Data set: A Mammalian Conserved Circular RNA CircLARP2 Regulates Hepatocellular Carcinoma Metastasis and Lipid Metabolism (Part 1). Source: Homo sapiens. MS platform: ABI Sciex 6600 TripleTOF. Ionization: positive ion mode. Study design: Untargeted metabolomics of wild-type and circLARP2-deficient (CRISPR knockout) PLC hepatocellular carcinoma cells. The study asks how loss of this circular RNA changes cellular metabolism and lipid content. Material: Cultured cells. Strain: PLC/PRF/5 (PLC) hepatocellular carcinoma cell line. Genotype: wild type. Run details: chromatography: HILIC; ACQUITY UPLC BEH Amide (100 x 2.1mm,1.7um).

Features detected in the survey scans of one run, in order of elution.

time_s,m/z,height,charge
173,112.050,3.0e3,-
174,152.071,1.0e4,-
174,347.163,6.9e3,1
174,715.568,4.6e3,1
174,432.320,3.0e3,1
175,717.581,8.4e3,1
175,725.552,6.4e3,1
175,298.097,5.7e3,-
175,761.523,3.9e3,-
175,607.054,3.3e3,-
175,101.106,2.7e3,-
175,749.535,2.3e3,1
175,685.562,1.2e4,1
175,185.074,8.6e3,-
175,520.507,6.7e3,-
175,329.152,5.7e3,-
175,741.524,3.8e3,-
175,781.549,3.6e3,1
175,761.514,3.5e3,-
175,762.515,2.9e3,1
175,124.999,2.4e3,-
176,408.322,1.6e4,1
176,673.518,7.3e3,1
176,298.095,6.4e3,-
176,687.536,4.2e3,1
176,127.072,3.0e3,-
176,137.046,2.3e3,-
177,344.276,2.1e4,1
177,673.525,7.8e3,1
177,224.074,3.5e3,-
177,238.107,3.2e3,-
177,137.043,2.7e3,-
177,111.054,1.1e4,-
177,661.524,7.7e3,1
177,218.093,5.0e3,1
177,608.465,3.9e3,-
177,334.293,3.4e3,-
177,121.038,3.3e3,-
177,204.122,3.0e3,-
177,786.593,2.5e3,-
177,319.132,2.3e3,-
178,338.340,1.2e4,-
178,236.075,5.1e3,-
178,647.504,4.2e3,1
178,158.116,4.1e3,-
178,226.082,3.7e3,-
178,82.051,3.1e3,-
178,346.156,2.5e3,-
179,606.442,7.2e3,1
179,608.459,3.6e3,-
179,647.512,3.5e3,1
179,231.078,2.4e3,-
179,116.044,1.2e4,-
179,159.050,1.1e4,-
179,247.111,9.8e3,-
179,318.299,5.6e3,-
179,220.109,4.9e3,-
179,504.343,4.6e3,-
179,236.078,3.8e3,-
179,260.123,3.7e3,-
179,204.119,3.1e3,-
180,452.310,1.7e4,1
180,206.080,9.5e3,1
180,578.414,5.5e3,1
180,165.060,5.0e3,-
180,576.400,4.6e3,-
180,580.428,2.9e3,-
180,319.129,2.3e3,-
181,166.072,1.3e4,-
181,261.127,6.5e3,1
181,339.347,3.5e3,-
181,555.389,3.5e3,-
181,148.039,3.1e3,-
181,316.308,3.0e3,-
181,598.383,2.8e3,-
181,596.365,2.6e3,1
181,316.809,2.6e3,-
181,388.221,2.4e3,-
181,160.076,2.3e3,-
181,717.550,8.6e3,1
181,261.124,7.8e3,-
181,316.281,3.6e3,-
182,719.566,8.5e3,1
182,478.322,3.2e3,-
182,521.506,2.6e3,-
182,844.609,2.4e3,1
183,349.169,3.9e3,-
183,331.206,1.5e4,1
183,548.367,1.5e4,1
183,130.064,1.2e4,1
183,196.082,9.6e3,1
183,482.351,8.8e3,-
183,538.382,4.7e3,-
183,467.326,3.1e3,-
183,566.449,2.8e3,-
183,691.536,2.6e3,1
184,331.202,1.3e4,1
184,536.369,1.1e4,-
184,238.093,7.4e3,-
184,385.272,4.5e3,-
